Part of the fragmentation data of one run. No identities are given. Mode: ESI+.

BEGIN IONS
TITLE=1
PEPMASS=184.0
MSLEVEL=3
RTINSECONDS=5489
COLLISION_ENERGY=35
85.8 100
71.0 15
59.9 11
166.2 5
91.3 5
END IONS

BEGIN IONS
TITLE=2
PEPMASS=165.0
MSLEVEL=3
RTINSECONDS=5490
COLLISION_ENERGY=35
147.0 100
129.0 41
146.4 23
END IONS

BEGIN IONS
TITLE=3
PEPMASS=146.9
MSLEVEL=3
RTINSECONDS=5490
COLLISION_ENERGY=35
68.9 100
128.9 54
END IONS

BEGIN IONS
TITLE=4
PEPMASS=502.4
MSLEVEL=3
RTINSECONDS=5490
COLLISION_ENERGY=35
443.3 100
474.4 7
163.0 5
END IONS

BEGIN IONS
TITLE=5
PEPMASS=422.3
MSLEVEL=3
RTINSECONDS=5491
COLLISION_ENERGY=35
268.3 100
267.4 65
266.4 57
379.2 50
317.5 16
392.1 9
END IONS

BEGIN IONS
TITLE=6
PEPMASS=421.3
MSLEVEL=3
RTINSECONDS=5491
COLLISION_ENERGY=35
267.4 100
266.4 27
END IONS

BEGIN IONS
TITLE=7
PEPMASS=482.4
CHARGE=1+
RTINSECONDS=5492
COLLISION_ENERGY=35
321.3 100
423.4 84
297.1 79
311.2 67
303.4 66
339.3 64
325.0 63
283.2 50
367.2 45
241.1 42
269.3 42
205.2 41
353.3 39
255.1 38
213.1 36
191.3 28
236.9 23
209.2 20
223.1 20
177.2 17
194.9 16
156.9 16
293.2 14
167.0 13
227.1 11
153.0 11
163.0 11
363.3 11
END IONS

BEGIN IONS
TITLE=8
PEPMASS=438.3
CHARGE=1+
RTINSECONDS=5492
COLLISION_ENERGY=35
422.3 100
397.2 36
421.4 36
END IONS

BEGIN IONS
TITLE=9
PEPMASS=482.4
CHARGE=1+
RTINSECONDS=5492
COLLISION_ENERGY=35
423.7 100
322.5 71
255.5 68
298.3 61
210.1 53
339.2 52
465.5 51
312.2 48
228.3 46
368.1 41
354.5 40
311.2 36
353.2 36
326.2 34
325.1 30
424.4 30
283.2 27
220.3 26
303.3 25
213.3 24
256.2 24
241.7 24
155.2 23
284.2 23
466.6 23
297.3 21
229.5 19
304.3 19
END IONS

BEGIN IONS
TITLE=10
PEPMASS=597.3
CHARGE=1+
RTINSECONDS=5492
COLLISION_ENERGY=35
337.3 100
579.2 70
561.4 22
578.4 14
582.5 11
409.6 10
568.4 8
317.1 8
545.3 6
297.4 5
416.4 5
507.4 5
580.5 5
332.7 4
347.2 4
542.8 4
END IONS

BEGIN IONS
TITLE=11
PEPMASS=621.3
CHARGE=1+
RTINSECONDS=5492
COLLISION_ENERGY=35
565.3 100
361.4 70
603.4 65
381.9 32
602.7 23
349.4 19
297.2 19
283.1 18
467.3 18
502.3 17
274.3 16
584.6 16
493.2 13
213.4 13
177.2 12
269.3 9
335.4 7
585.4 6
389.6 6
392.9 6
325.4 4
END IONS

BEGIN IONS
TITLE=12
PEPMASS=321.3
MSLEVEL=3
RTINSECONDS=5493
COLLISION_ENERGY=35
303.2 100
221.2 35
167.1 18
179.2 16
237.1 12
238.7 9
199.2 7
END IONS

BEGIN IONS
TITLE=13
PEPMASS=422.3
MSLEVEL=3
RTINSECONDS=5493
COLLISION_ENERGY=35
268.5 100
267.6 86
379.2 41
266.2 16
END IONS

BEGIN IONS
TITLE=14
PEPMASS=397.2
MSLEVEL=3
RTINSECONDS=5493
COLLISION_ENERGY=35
299.1 100
148.1 23
281.1 17
294.7 8
255.3 6
END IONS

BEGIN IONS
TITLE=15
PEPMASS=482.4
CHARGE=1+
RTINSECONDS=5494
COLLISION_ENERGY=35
321.4 100
423.3 59
255.2 56
303.4 55
311.3 50
366.9 45
269.3 40
297.1 40
283.2 32
241.1 29
191.1 25
381.3 25
353.3 24
325.3 23
227.2 22
339.4 21
163.1 18
237.1 15
157.0 14
199.0 12
149.2 11
267.3 9
209.2 9
233.3 9
223.2 9
205.1 8
181.1 8
251.1 8
END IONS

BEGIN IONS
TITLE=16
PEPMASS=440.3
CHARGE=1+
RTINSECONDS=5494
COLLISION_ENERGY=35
422.2 100
397.2 46
285.3 5
END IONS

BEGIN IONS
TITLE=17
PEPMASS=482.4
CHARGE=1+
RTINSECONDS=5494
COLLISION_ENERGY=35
325.3 100
311.1 77
297.1 76
269.2 67
283.2 63
270.3 62
284.0 59
194.9 55
424.2 52
148.9 49
241.1 48
304.3 47
303.6 46
157.3 37
280.1 35
368.1 32
224.2 30
354.4 28
434.1 25
238.3 24
298.2 24
423.3 23
255.2 22
322.4 22
340.5 21
223.5 20
447.5 20
326.4 18
END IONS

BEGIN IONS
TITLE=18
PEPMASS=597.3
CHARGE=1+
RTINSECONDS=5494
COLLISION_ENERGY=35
337.4 100
579.3 62
561.3 23
252.2 12
212.4 10
570.5 10
582.3 9
553.6 8
542.1 8
193.3 7
518.5 6
532.7 5
547.3 5
438.5 5
499.2 5
538.4 4
END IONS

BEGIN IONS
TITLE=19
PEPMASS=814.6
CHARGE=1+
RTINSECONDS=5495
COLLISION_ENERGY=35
796.7 100
587.3 20
463.4 7
647.2 5
END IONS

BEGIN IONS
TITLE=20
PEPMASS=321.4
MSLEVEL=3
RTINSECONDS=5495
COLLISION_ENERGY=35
303.2 100
123.1 84
124.9 69
177.2 68
136.7 53
END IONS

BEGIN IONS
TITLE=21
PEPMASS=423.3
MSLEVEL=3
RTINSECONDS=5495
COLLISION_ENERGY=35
297.0 100
321.3 76
367.4 74
125.1 69
311.5 63
255.3 55
303.3 24
END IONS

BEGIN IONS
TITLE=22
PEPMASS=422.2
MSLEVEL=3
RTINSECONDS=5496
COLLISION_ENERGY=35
379.3 100
267.2 71
267.9 58
266.4 56
404.7 45
394.4 17
END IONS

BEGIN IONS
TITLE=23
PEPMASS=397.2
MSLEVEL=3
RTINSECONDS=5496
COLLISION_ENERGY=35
299.1 100
155.3 19
173.1 18
280.9 12
140.9 8
329.4 5
139.0 5
END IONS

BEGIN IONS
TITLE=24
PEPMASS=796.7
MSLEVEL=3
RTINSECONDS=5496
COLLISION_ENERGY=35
778.8 100
416.6 12
END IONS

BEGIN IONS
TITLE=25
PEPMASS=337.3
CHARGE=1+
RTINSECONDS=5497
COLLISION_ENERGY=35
261.3 100
263.2 44
319.2 39
243.3 30
279.2 28
245.3 14
163.0 5
177.1 5
165.1 4
END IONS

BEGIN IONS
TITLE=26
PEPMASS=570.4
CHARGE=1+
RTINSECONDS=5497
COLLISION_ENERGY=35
552.5 100
553.5 49
184.0 13
END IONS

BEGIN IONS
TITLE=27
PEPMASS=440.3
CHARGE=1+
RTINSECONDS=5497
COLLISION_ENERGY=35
423.3 100
422.4 66
397.6 15
398.3 14
379.1 5
END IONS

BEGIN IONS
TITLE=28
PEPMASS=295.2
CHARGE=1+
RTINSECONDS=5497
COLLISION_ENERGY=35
279.3 100
239.2 6
END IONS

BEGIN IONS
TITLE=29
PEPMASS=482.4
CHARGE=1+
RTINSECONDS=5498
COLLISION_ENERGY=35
339.4 100
322.3 87
325.2 79
283.2 77
311.3 74
297.2 73
424.3 71
312.2 69
423.3 60
321.3 57
303.3 55
269.1 54
353.1 54
167.1 44
227.0 44
465.3 41
304.3 40
284.3 37
270.2 37
157.0 35
255.1 33
437.1 31
367.5 24
256.0 22
326.3 19
340.2 19
241.0 19
196.0 18
END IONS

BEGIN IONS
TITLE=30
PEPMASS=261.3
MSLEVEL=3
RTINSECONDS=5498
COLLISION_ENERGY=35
243.2 100
187.2 12
177.1 10
161.2 10
163.0 9
217.4 5
149.2 5
173.1 4
145.1 4
191.2 4
END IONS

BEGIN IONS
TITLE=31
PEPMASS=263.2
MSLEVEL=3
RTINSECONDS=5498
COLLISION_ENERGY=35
175.1 100
207.2 84
245.2 73
135.3 52
187.3 44
94.9 43
107.2 37
179.2 28
132.8 28
113.1 23
163.0 18
147.1 16
81.0 12
233.2 9
109.1 9
197.0 9
END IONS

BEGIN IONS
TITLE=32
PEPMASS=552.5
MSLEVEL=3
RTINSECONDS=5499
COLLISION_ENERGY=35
493.3 100
494.2 17
159.1 14
207.9 11
201.3 6
207.1 5
175.2 4
END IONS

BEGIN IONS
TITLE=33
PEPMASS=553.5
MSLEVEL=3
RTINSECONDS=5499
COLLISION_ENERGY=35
494.4 100
493.3 28
535.2 12
477.2 9
163.2 8
535.8 6
END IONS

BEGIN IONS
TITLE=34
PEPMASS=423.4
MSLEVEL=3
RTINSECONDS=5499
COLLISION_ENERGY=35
380.2 100
269.3 29
126.4 16
267.5 12
107.2 9
355.4 8
379.1 8
321.5 7
405.1 6
END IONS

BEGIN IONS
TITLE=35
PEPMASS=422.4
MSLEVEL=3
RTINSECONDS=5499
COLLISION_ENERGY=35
250.6 100
266.8 57
363.2 33
268.5 19
END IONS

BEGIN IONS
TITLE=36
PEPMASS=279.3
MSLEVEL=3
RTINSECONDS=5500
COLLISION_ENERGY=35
261.4 100
221.2 57
243.1 44
237.1 35
161.0 22
175.3 19
197.4 18
150.9 15
122.8 15
169.0 13
183.1 12
173.1 11
219.2 11
223.0 11
137.0 10
205.3 10
235.3 9
145.1 8
203.2 7
119.0 7
139.0 7
110.8 7
149.2 5
233.2 5
217.4 5
214.3 5
83.1 5
121.1 5
END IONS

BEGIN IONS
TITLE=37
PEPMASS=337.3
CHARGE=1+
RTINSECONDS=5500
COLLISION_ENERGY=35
261.2 100
319.3 44
263.2 37
243.2 37
279.2 25
245.2 6
179.1 6
END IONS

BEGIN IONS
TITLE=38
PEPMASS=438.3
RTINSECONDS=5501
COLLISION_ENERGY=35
420.3 100
284.3 31
END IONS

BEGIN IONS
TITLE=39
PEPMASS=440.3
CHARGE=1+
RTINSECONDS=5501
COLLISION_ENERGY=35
423.2 100
422.2 64
398.2 31
397.3 12
END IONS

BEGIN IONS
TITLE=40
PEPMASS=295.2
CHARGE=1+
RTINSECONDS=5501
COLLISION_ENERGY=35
277.2 100
END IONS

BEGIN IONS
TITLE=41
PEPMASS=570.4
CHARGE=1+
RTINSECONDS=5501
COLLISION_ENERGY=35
552.4 100
553.5 53
184.1 11
END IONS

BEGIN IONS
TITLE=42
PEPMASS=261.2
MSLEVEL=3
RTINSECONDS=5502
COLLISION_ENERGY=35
243.2 100
149.0 13
162.9 11
159.0 10
177.2 8
233.2 8
161.0 7
203.4 4
120.9 4
215.0 4
END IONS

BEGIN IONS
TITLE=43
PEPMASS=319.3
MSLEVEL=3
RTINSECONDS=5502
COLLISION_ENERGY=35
261.2 100
243.3 71
301.2 16
170.8 16
179.0 14
173.3 14
187.5 14
277.7 13
177.1 13
245.3 12
159.1 11
166.9 10
207.2 10
149.1 9
220.8 9
130.8 9
195.4 8
263.2 8
108.8 8
249.1 8
235.0 8
155.1 7
273.2 7
237.3 5
209.1 5
118.9 4
291.4 4
END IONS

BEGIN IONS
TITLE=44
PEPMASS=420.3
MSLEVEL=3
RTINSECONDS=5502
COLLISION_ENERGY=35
266.3 100
END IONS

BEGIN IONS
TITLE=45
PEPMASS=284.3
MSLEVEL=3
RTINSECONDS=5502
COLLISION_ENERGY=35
83.9 100
266.3 62
93.1 54
240.2 33
END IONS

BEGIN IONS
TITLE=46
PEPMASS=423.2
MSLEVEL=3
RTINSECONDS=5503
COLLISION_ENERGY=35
380.2 100
268.1 19
378.8 7
END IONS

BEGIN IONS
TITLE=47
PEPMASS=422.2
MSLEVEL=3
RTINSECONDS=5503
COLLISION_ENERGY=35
379.3 100
266.3 35
268.2 21
210.0 16
267.6 16
181.8 5
END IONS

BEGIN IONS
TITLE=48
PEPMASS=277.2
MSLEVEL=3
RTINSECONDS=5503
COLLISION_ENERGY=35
259.2 100
241.3 77
135.0 61
149.2 53
179.4 37
221.3 33
235.2 30
121.0 30
231.3 22
181.0 17
147.0 17
123.0 14
95.0 14
97.1 12
189.1 11
161.0 11
133.1 11
213.2 11
92.9 10
195.0 9
167.1 9
159.1 8
163.2 8
125.0 8
249.4 7
209.1 7
185.3 7
176.5 6
END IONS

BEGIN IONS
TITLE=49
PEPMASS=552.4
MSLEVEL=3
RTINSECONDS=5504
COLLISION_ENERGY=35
493.3 100
494.4 8
END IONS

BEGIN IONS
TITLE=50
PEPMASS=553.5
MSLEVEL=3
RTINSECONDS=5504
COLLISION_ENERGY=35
494.2 100
252.7 20
END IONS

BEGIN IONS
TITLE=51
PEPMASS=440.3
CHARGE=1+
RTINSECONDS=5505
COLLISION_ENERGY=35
422.2 100
423.3 54
397.2 28
398.3 17
END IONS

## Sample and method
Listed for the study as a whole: food metagenome, blank sample
Instrument: LTQ-FT (Thermo Fisher Scientific)
Sample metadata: organism: food metagenome; food: Pork hum
Project: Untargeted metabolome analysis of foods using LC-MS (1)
